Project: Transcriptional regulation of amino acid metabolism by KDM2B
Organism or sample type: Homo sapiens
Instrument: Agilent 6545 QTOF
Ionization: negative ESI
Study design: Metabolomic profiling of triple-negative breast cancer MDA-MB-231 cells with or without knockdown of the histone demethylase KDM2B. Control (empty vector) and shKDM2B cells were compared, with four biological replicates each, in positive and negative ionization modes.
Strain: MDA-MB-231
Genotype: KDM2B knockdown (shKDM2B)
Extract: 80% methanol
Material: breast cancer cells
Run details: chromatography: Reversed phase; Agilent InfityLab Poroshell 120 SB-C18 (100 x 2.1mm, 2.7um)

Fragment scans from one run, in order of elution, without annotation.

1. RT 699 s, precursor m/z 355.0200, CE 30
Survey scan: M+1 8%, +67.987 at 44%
(231.0048, 100)
(210.9987, 47)
(251.0099, 30)
(204.9884, 27)
(274.9924, 19)
(270.9797, 17)
(294.9820, 17)
(266.9879, 9)
(254.9865, 8)
(228.9901, 8)
(314.9894, 8)
(154.9915, 7)
(190.9915, 7)
(312.0409, 7)
(144.9225, 6)
(334.9940, 5)
(82.8832, 5)

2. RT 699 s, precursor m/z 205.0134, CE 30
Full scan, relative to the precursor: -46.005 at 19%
(159.0083, 100)
(158.0108, 35)
(131.0123, 24)
(130.0166, 11)
(175.0193, 3)
(161.0226, 2)
(174.0225, 1)
(164.9955, 1)
(160.0135, 1)

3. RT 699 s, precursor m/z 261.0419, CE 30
(130.0166, 100)
(131.0123, 59)
(218.0308, 26)
(129.0198, 25)
(217.0357, 16)
(261.0430, 9)
(244.0289, 9)
(243.0303, 8)
(219.0269, 4)
(240.9882, 2)
(216.0380, 2)
(242.0348, 2)
(220.9830, 1)

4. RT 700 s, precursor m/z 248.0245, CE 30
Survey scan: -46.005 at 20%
(218.0307, 100)
(202.0196, 86)
(174.0242, 73)
(203.0147, 57)
(219.0260, 54)
(175.0191, 53)
(228.9899, 46)
(131.0118, 25)
(217.0333, 23)
(130.0165, 21)
(173.0270, 19)
(226.9950, 17)
(220.0295, 16)
(206.9874, 15)
(201.0213, 15)
(176.9971, 13)
(221.0266, 12)
(188.9969, 11)

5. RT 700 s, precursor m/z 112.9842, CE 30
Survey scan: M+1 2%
(68.9943, 100)
(70.3355, 8)
(112.9837, 4)
(97.7171, 3)
(102.2170, 2)
(76.9495, 2)

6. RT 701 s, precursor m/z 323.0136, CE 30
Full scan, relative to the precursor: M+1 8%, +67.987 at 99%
(219.0058, 100)
(198.9982, 98)
(282.9776, 59)
(70.0581, 47)
(216.9876, 46)
(242.9877, 31)
(262.9948, 26)
(192.9874, 23)
(239.0133, 18)
(302.9837, 17)
(214.9942, 15)
(254.9865, 14)
(207.0044, 13)
(178.9927, 12)
(261.0437, 10)
(191.9944, 9)
(161.8531, 8)
(111.8475, 8)

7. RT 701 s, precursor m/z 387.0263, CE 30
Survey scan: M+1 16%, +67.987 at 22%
(243.0056, 100)
(263.0106, 87)
(222.9971, 62)
(282.9824, 61)
(216.9894, 39)
(254.9865, 16)
(266.9879, 12)
(236.9968, 12)
(241.0095, 10)
(303.0237, 9)
(261.1877, 9)
(344.7875, 9)
(351.1221, 8)

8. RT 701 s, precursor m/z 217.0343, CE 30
(217.0329, 100)
(86.0086, 8)
(87.0051, 5)
(172.0278, 5)
(200.0194, 4)
(197.0032, 2)
(199.0223, 2)
(144.0314, 2)
(171.0303, 1)
(131.0123, 1)
(72.0660, 1)
(176.9971, 1)
(129.0198, 1)
(130.0152, 1)
(152.9959, 1)
(146.9863, 1)
(86.1092, 1)

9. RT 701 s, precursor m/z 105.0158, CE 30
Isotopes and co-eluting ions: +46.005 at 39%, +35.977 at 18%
(86.0380, 100)
(91.3298, 95)

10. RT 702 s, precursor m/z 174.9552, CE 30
(146.9608, 100)
(174.9557, 12)
(118.9648, 9)
(154.9909, 7)
(160.9761, 5)
(111.0052, 1)
(147.9630, 1)
(128.9920, 1)

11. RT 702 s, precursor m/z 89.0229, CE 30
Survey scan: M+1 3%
(89.0233, 100)
(71.9738, 8)
(68.9774, 8)
(59.0125, 7)
(54.9714, 7)

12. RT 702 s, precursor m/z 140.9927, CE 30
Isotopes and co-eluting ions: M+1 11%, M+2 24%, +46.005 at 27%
(115.6664, 100)
(63.2432, 79)
(52.7560, 78)
(66.7879, 73)

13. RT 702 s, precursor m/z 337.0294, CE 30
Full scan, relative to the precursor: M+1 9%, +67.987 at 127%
(232.9820, 100)
(213.0136, 88)
(256.9816, 60)
(193.0069, 50)
(252.9900, 41)
(276.9883, 32)
(248.9960, 28)
(204.9881, 26)
(228.9901, 24)
(236.9968, 23)
(75.0438, 20)
(216.9904, 17)
(316.9817, 16)
(231.0083, 14)
(296.9962, 14)
(120.0453, 13)
(179.0086, 12)
(186.9970, 12)

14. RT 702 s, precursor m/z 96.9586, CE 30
(96.9584, 100)
(78.9574, 70)
(79.9558, 5)
(72.9378, 1)

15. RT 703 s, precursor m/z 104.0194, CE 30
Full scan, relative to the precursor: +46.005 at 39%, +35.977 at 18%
(72.0892, 100)
(82.2230, 90)
(101.9753, 87)
(100.7451, 86)

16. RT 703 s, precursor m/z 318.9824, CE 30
(174.0241, 100)
(260.9973, 94)
(240.9876, 93)
(175.0188, 92)
(170.9863, 87)
(302.0504, 81)
(236.9968, 77)
(216.9904, 75)
(278.9842, 70)
(281.0017, 67)
(238.9958, 66)
(232.9857, 57)
(188.0394, 56)
(214.9942, 54)
(234.9989, 53)
(258.9995, 43)
(276.0506, 41)
(204.9881, 41)

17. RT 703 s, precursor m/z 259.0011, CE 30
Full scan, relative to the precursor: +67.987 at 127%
(129.0198, 100)
(130.0165, 78)
(216.0386, 32)
(192.9894, 31)
(174.9969, 27)
(128.0234, 23)
(217.0355, 19)
(154.9912, 19)
(242.0344, 18)
(238.9910, 14)
(258.9995, 11)
(131.0123, 9)
(218.9869, 8)
(195.0043, 6)
(146.9373, 6)
(215.0421, 6)
(198.9984, 5)
(170.9878, 5)

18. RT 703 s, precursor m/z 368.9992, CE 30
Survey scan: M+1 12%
(264.9919, 100)
(244.9828, 79)
(225.0130, 43)
(216.9874, 31)
(205.0076, 30)
(284.9979, 26)
(288.9914, 12)
(268.9853, 12)
(236.9968, 12)
(219.0023, 10)
(178.9904, 9)
(50.0337, 9)
(348.9975, 9)
(54.9506, 9)

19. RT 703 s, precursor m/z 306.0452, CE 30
(175.0192, 100)
(174.0242, 98)
(288.0336, 68)
(266.9873, 37)
(131.0121, 22)
(287.0395, 22)
(262.0386, 20)
(289.0314, 19)
(244.0285, 16)
(130.0165, 14)
(173.0269, 12)
(216.9881, 12)
(244.9818, 11)
(247.0010, 9)
(263.0352, 9)
(226.9918, 8)
(220.9830, 8)
(261.0396, 7)

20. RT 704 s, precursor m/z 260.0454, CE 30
(130.0166, 100)
(129.0198, 60)
(217.0357, 29)
(131.0122, 27)
(243.0306, 14)
(218.0310, 11)
(216.0385, 11)
(260.0465, 8)
(242.0346, 7)
(128.0235, 5)
(240.9882, 3)
(192.9900, 3)
(69.9382, 3)
(154.9915, 2)
(220.9830, 2)
(174.9973, 2)
(238.9923, 1)

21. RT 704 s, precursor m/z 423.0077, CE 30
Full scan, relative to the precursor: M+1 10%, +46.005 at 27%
(278.9879, 100)
(298.9904, 53)
(318.9987, 10)
(248.9960, 8)
(255.0058, 8)
(329.9911, 7)
(149.0738, 6)
(66.9601, 6)

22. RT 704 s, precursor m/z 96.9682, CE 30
(78.9574, 100)
(79.9556, 6)
(70.0065, 6)

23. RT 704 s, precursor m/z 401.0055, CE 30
(256.9834, 100)
(276.9917, 87)
(296.9953, 81)
(356.9154, 54)
(383.0374, 54)
(237.0141, 53)
(248.9960, 40)
(228.9901, 29)
(217.0086, 24)
(340.9815, 17)
(336.0257, 17)
(262.0225, 15)
(269.0020, 15)
(384.0348, 14)
(231.0049, 13)
(186.9970, 12)

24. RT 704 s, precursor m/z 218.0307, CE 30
(218.0310, 100)
(87.0051, 7)
(173.0245, 3)
(86.0087, 3)
(172.0271, 3)
(200.0191, 2)
(145.0284, 1)
(201.0159, 1)
(178.9904, 1)
(144.0314, 1)
(198.9984, 1)
(131.0123, 1)

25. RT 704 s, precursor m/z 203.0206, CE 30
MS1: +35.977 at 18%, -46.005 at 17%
(158.0108, 100)
(157.0152, 37)
(130.0166, 19)
(129.0199, 9)
(182.9857, 5)
(174.0239, 3)
(160.0269, 2)
(173.0270, 2)
(131.0123, 2)
(116.9945, 2)
(154.9915, 1)
(148.0262, 1)
(156.0178, 1)
(159.0293, 1)

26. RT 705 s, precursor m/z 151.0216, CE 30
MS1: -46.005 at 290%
(105.0159, 100)
(131.0123, 27)
(104.0196, 21)
(122.9514, 9)

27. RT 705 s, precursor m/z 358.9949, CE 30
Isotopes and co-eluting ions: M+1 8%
(254.9864, 100)
(274.9920, 13)
(278.9884, 13)
(314.0319, 5)
(232.9857, 4)
(318.9824, 4)
(315.0266, 4)
(255.9897, 4)
(298.9966, 3)
(308.7935, 2)
(140.1867, 2)

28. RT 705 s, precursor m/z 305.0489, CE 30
(174.0240, 100)
(287.0390, 55)
(175.0192, 46)
(288.0333, 46)
(173.0267, 38)
(264.9909, 31)
(244.9821, 31)
(131.0120, 17)
(262.0387, 16)
(130.0167, 16)
(261.0434, 14)
(216.9905, 13)
(244.0288, 12)
(220.9837, 11)
(286.0412, 9)
(243.0308, 9)
(284.9979, 9)
(224.9971, 7)

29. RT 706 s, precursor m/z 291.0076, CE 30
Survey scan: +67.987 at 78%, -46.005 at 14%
(186.9971, 100)
(207.0036, 37)
(130.0153, 35)
(145.0281, 32)
(131.0119, 29)
(204.9877, 28)
(210.9823, 25)
(230.9883, 23)
(270.9797, 21)
(250.9943, 18)
(182.9879, 11)
(218.0310, 11)
(217.0359, 11)
(129.0198, 10)
(166.9917, 9)
(174.9973, 9)
(262.0386, 8)
(244.0257, 7)

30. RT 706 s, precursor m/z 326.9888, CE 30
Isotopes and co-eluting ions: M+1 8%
(242.9877, 100)
(266.9858, 28)
(286.9934, 12)
(306.9847, 8)
(246.9994, 4)
(238.9923, 4)
(216.9874, 4)
(92.9938, 4)
(203.0121, 4)
(243.9895, 3)
(180.9022, 3)
(182.8190, 3)
(223.0192, 3)
(210.2021, 3)
(92.0283, 3)
(130.9853, 3)
(158.9190, 2)
(86.0547, 2)

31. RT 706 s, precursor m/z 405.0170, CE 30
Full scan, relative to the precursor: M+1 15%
(260.9956, 100)
(281.0019, 77)
(240.9884, 43)
(360.9135, 24)
(70.9641, 15)
(301.0075, 14)
(254.9865, 11)
(324.9884, 7)
(304.9845, 7)
(231.0049, 6)
(290.0287, 5)
(230.0389, 5)
(190.8589, 5)
(152.9546, 5)
(173.0809, 5)
(116.1422, 5)

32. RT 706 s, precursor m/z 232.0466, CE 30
(232.0474, 100)
(87.0052, 6)
(102.0036, 5)
(190.9915, 5)
(101.0036, 4)
(166.9917, 4)
(210.9993, 4)
(86.0085, 3)
(204.9881, 3)
(192.9924, 3)
(187.0431, 3)
(99.9253, 3)
(116.9945, 3)
(102.9997, 3)
(212.9960, 2)
(131.0123, 2)
(68.9942, 2)
(52.0625, 2)

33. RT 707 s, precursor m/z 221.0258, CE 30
(175.0190, 100)
(154.9913, 31)
(174.0237, 28)
(89.0035, 21)
(131.0123, 18)
(176.0184, 11)
(70.0415, 10)
(191.0141, 10)
(178.1214, 9)
(113.0008, 7)
(200.9970, 7)
(185.8742, 6)
(137.0004, 5)
(192.9899, 5)
(177.0909, 5)
(109.9315, 5)
(103.9190, 4)
(144.0314, 4)

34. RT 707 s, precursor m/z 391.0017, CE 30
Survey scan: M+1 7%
(266.9877, 100)
(286.9932, 38)
(216.9907, 13)
(307.0000, 6)
(330.9827, 4)
(247.0178, 4)
(350.9848, 3)
(310.9770, 3)
(184.1438, 3)

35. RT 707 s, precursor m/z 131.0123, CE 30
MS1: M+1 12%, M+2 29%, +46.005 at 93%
(131.0123, 100)
(96.9973, 93)
(83.0954, 89)
(87.8316, 85)
(80.4318, 80)

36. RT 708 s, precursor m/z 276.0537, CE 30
(131.0122, 100)
(130.0166, 69)
(145.0283, 43)
(144.0313, 30)
(232.0472, 28)
(233.0432, 15)
(192.9896, 11)
(254.9865, 9)
(276.0553, 8)
(258.0445, 8)
(231.0515, 6)
(244.0293, 5)
(129.0198, 5)
(256.9832, 4)
(236.9968, 4)
(216.9904, 3)
(234.9989, 3)
(259.0391, 3)

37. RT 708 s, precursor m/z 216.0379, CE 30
(216.0383, 100)
(153.1269, 30)
(86.0085, 10)
(199.0223, 7)
(194.9862, 6)
(197.0032, 6)
(154.1312, 6)
(87.0052, 5)
(171.0303, 4)
(166.9917, 4)
(85.0125, 3)
(152.9959, 3)
(154.8196, 3)
(171.1385, 2)
(211.0516, 2)
(118.0860, 2)

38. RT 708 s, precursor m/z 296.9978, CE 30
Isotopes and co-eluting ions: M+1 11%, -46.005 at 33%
(112.9848, 100)
(68.9943, 53)
(162.9977, 41)
(256.9822, 39)
(276.9913, 28)
(296.9962, 23)
(228.9901, 17)
(236.9968, 16)
(226.9950, 13)
(216.9904, 11)
(94.9938, 9)
(248.9960, 8)
(173.0205, 7)
(72.0219, 6)
(209.0018, 6)

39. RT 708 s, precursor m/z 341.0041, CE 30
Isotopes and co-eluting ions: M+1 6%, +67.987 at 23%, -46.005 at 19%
(236.9969, 100)
(216.9876, 61)
(257.0028, 26)
(280.9838, 18)
(300.9926, 16)
(254.9865, 16)
(240.9882, 11)
(214.9912, 8)
(341.0054, 8)
(232.9824, 8)
(112.9837, 5)
(59.0125, 5)
(153.9336, 4)
(109.0049, 4)
(119.0916, 4)

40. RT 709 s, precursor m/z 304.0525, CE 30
(174.0242, 100)
(173.0271, 99)
(287.0397, 70)
(286.0408, 52)
(244.9828, 49)
(264.9911, 43)
(216.9880, 32)
(69.8966, 29)
(282.9824, 24)
(261.0397, 23)
(175.0193, 20)
(243.0308, 19)
(130.0167, 15)
(172.0296, 14)
(198.9984, 14)
(260.0464, 14)
(178.9927, 11)
(194.9862, 11)

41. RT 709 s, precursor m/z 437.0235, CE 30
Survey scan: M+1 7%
(272.9955, 100)
(293.0028, 64)
(252.9900, 30)
(313.0103, 20)
(266.9880, 19)
(316.9817, 10)
(261.8657, 9)

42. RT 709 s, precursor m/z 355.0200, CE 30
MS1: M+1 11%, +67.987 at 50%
(231.0050, 100)
(210.9991, 57)
(251.0135, 36)
(204.9884, 34)
(270.9789, 25)
(274.9924, 14)
(294.9772, 12)
(254.9865, 11)
(190.9915, 10)
(228.9901, 10)
(234.9819, 10)
(242.9877, 8)
(314.9894, 8)
(266.9838, 7)
(286.9934, 7)
(248.9960, 7)
(180.8976, 6)
(92.9947, 6)

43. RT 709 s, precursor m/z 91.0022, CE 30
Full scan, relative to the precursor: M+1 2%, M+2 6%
(70.6200, 100)
(54.2776, 25)

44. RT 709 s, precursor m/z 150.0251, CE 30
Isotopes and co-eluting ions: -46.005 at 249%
(105.0157, 100)
(104.0196, 73)
(131.0125, 45)
(130.0153, 34)
(68.9948, 10)

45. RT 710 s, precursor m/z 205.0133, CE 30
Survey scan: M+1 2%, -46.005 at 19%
(159.0083, 100)
(158.0108, 36)
(131.0123, 22)
(130.0166, 11)
(175.0192, 2)
(161.0223, 2)
(174.0245, 2)
(164.9957, 1)
(160.0135, 1)

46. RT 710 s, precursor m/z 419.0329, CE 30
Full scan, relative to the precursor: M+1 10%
(255.0056, 100)
(275.0146, 72)
(314.9894, 31)
(266.9879, 29)
(228.9901, 29)
(294.9820, 29)
(234.9989, 25)
(248.9960, 15)
(286.9934, 14)
(361.2134, 14)
(55.0461, 12)
(167.8980, 11)
(80.9322, 11)

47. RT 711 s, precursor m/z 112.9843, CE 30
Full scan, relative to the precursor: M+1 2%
(68.9943, 100)
(112.9848, 6)
(70.7186, 4)
(62.1188, 2)
(79.2858, 2)
(109.4618, 2)
(56.8300, 2)

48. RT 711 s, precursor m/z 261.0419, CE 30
(130.0166, 100)
(131.0123, 62)
(129.0198, 27)
(218.0309, 26)
(217.0358, 18)
(243.0307, 10)
(261.0431, 9)
(244.0291, 9)
(219.0259, 3)
(216.0380, 2)
(242.0341, 2)
(240.9882, 2)

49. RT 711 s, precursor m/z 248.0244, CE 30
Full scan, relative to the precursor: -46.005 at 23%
(218.0309, 100)
(202.0195, 79)
(174.0238, 58)
(203.0141, 56)
(219.0261, 47)
(228.9897, 45)
(175.0191, 43)
(217.0332, 26)
(70.0593, 24)
(130.0154, 18)
(131.0123, 17)
(226.9918, 16)
(173.0270, 16)
(201.0213, 15)
(209.0018, 12)
(178.9927, 11)
(102.9997, 11)
(206.9874, 10)

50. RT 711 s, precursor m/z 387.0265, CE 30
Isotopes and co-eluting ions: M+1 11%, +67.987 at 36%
(243.0054, 100)
(263.0112, 76)
(282.9824, 73)
(222.9962, 53)
(216.9904, 34)
(286.9934, 28)
(254.9865, 26)
(266.9879, 15)
(327.0094, 10)
(202.9929, 10)
(134.1115, 9)
(239.0519, 9)
(114.0841, 8)
(166.9917, 8)
(71.0361, 7)
(92.9088, 7)

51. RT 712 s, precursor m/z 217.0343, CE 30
(217.0329, 100)
(87.0051, 7)
(86.0085, 6)
(172.0274, 5)
(200.0194, 3)
(199.0250, 2)
(144.0314, 2)
(197.0032, 2)
(171.0303, 1)
(130.0166, 1)
(85.0117, 1)
(176.9949, 1)
(152.9959, 1)
(131.0123, 1)
(133.0090, 1)
(175.9365, 1)

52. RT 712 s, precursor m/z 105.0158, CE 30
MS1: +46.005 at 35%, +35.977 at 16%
(88.4264, 100)
(74.6403, 100)
(63.5482, 94)
(57.3409, 93)
(74.4078, 92)
(52.2240, 90)

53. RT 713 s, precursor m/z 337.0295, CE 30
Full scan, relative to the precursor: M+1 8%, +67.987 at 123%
(232.9821, 100)
(213.0134, 87)
(256.9815, 73)
(276.9892, 66)
(193.0077, 56)
(252.9900, 36)
(316.9817, 32)
(204.9881, 31)
(296.9962, 31)
(248.9960, 28)
(236.9968, 19)
(228.9901, 16)
(278.0231, 14)
(120.1301, 13)
(224.9971, 13)
(188.9969, 13)
(214.0139, 13)
(175.0215, 13)

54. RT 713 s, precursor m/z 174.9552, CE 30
(146.9608, 100)
(174.9556, 12)
(118.9648, 10)
(154.9916, 7)
(160.9754, 7)
(147.9630, 3)
(111.0052, 1)
(102.9690, 1)

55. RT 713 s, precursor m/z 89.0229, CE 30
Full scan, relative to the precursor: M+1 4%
(89.0232, 100)
(80.0513, 6)
(71.0123, 6)
(70.0399, 5)

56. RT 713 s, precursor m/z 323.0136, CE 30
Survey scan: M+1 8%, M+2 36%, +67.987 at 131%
(219.0055, 100)
(282.9782, 70)
(198.9984, 70)
(216.9904, 41)
(192.9899, 40)
(262.9948, 40)
(242.9877, 37)
(239.0098, 22)
(302.9837, 18)
(230.9850, 17)
(154.9915, 16)
(254.9865, 14)
(178.9927, 14)
(222.9813, 13)
(214.9942, 13)
(236.9968, 11)
(234.9989, 10)
(144.0265, 9)

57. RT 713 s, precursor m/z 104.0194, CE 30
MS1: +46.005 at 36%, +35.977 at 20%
(72.3056, 100)
(94.4874, 98)
(88.5930, 89)
(58.0614, 73)

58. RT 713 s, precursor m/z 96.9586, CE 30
(96.9584, 100)
(78.9574, 77)
(79.9556, 5)
(71.9744, 1)

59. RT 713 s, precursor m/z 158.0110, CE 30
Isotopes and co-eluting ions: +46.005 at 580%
(131.0125, 100)
(130.0153, 95)
(158.0111, 24)
(114.9874, 12)
(102.9869, 10)
(129.0198, 10)
(113.0589, 7)
(86.9921, 6)
(97.0644, 5)
(92.9947, 4)
(89.0233, 4)
(70.9975, 3)
(117.8454, 3)

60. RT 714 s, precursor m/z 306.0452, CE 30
(175.0192, 100)
(174.0243, 91)
(288.0337, 64)
(266.9871, 35)
(287.0394, 26)
(131.0122, 22)
(289.0325, 22)
(262.0386, 21)
(173.0266, 17)
(244.0293, 16)
(216.9902, 14)
(244.9832, 12)
(130.0167, 12)
(263.0337, 11)
(246.9994, 9)
(243.0308, 6)
(264.9883, 6)
(70.9714, 6)

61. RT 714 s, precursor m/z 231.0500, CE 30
(231.0515, 100)
(210.9993, 28)
(190.9916, 22)
(213.1405, 10)
(182.9855, 7)
(99.9243, 6)
(171.0048, 6)
(115.9193, 6)
(87.0052, 5)
(187.8708, 5)
(86.0085, 4)
(68.9942, 3)
(101.0036, 3)
(92.9947, 3)
(79.0573, 3)
(130.9910, 3)

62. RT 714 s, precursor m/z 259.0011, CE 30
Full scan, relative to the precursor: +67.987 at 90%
(129.0197, 100)
(130.0165, 61)
(216.0383, 26)
(192.9894, 25)
(174.9971, 21)
(128.0232, 17)
(217.0356, 17)
(242.0342, 13)
(238.9931, 9)
(154.9915, 9)
(218.9869, 8)
(131.0123, 7)
(198.9984, 6)
(215.0421, 5)
(230.9849, 5)
(197.1528, 4)
(146.9373, 4)
(241.0379, 4)

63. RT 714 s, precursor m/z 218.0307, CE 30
(218.0310, 100)
(87.0051, 6)
(173.0249, 3)
(172.0277, 3)
(200.0197, 3)
(86.0086, 3)
(69.9372, 2)
(201.0159, 2)
(144.0314, 1)
(178.9927, 1)
(198.9984, 1)
(145.0284, 1)
(112.9848, 1)

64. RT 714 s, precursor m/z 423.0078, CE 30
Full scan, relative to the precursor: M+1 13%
(278.9880, 100)
(298.9922, 55)
(318.9987, 15)
(362.9911, 9)
(248.9923, 8)
(72.9366, 7)
(339.0073, 7)
(58.9497, 7)

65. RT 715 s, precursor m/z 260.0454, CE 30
(130.0166, 100)
(129.0198, 61)
(217.0357, 28)
(131.0123, 27)
(243.0305, 13)
(218.0307, 10)
(216.0385, 9)
(242.0345, 8)
(260.0462, 7)
(128.0236, 4)
(192.9877, 3)
(240.9870, 3)
(154.9915, 3)
(174.9973, 2)
(220.9830, 2)

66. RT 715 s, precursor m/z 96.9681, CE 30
(78.9574, 100)
(79.9557, 8)
(71.2724, 4)
(58.7788, 1)

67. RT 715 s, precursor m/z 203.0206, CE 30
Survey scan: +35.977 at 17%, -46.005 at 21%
(158.0108, 100)
(157.0153, 34)
(130.0166, 20)
(129.0197, 7)
(182.9877, 4)
(174.0221, 3)
(160.0270, 2)
(173.0270, 2)
(131.0123, 1)
(148.0262, 1)
(159.0293, 1)
(116.9945, 1)

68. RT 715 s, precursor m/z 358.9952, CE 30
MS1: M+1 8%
(254.9862, 100)
(274.9923, 11)
(278.9871, 9)
(298.9917, 7)
(255.9897, 4)
(312.1141, 3)
(318.9824, 3)
(232.9857, 3)
(259.0035, 3)
(215.0122, 3)
(250.9943, 3)
(315.0266, 3)
(314.0319, 3)
(235.0195, 2)
(350.3246, 2)
(89.9992, 2)

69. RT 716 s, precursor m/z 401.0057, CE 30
(356.9149, 100)
(276.9923, 66)
(256.9831, 63)
(383.0380, 39)
(296.9962, 35)
(237.0141, 33)
(228.9901, 20)
(382.0438, 19)
(248.9960, 17)
(217.0086, 17)
(357.0434, 14)
(340.9875, 11)
(358.0373, 10)
(77.9810, 8)

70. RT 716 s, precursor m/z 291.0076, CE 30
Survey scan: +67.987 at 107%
(186.9971, 100)
(130.0155, 61)
(131.0122, 52)
(207.0036, 41)
(204.9893, 37)
(145.0283, 35)
(270.9755, 34)
(230.9883, 21)
(218.0310, 18)
(245.0230, 17)
(244.0293, 16)
(250.9943, 15)
(129.0198, 15)
(166.9917, 12)
(144.0314, 11)
(217.0359, 10)
(261.0437, 10)
(227.0113, 9)

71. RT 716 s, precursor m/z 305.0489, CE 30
(174.0242, 100)
(287.0387, 50)
(175.0191, 46)
(288.0334, 36)
(173.0269, 32)
(244.9825, 30)
(264.9911, 24)
(130.0165, 16)
(262.0385, 14)
(216.9897, 14)
(244.0300, 11)
(286.0414, 11)
(131.0123, 10)
(261.0397, 9)
(284.9979, 8)
(243.0308, 8)
(220.9830, 7)
(224.9971, 7)

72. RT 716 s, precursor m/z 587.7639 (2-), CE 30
(460.2224, 100)
(227.1022, 72)
(372.1676, 50)
(210.0777, 36)
(243.1094, 35)
(443.1968, 29)
(98.0230, 26)
(324.1222, 20)
(785.3412, 19)
(95.0237, 19)
(461.2267, 18)
(130.0856, 16)
(363.2076, 14)
(183.1124, 14)
(442.2089, 11)
(193.0255, 10)
(96.0073, 9)
(184.0727, 8)

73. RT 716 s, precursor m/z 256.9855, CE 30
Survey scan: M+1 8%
(92.9947, 100)
(236.9779, 84)
(216.9903, 73)
(208.9848, 73)
(140.9963, 45)
(192.9902, 28)
(170.9861, 23)
(180.9876, 13)
(142.9910, 9)
(228.9868, 9)
(173.0011, 8)
(190.9940, 6)
(158.9855, 5)

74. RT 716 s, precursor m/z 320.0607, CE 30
(278.9852, 100)
(175.0193, 95)
(174.0243, 88)
(240.9884, 75)
(232.9824, 70)
(302.0504, 68)
(188.0394, 61)
(216.9904, 60)
(189.0363, 59)
(214.9942, 56)
(260.9957, 53)
(238.9923, 49)
(236.9968, 48)
(130.0167, 39)
(281.0061, 38)
(301.0521, 33)
(298.9917, 31)
(170.9857, 31)
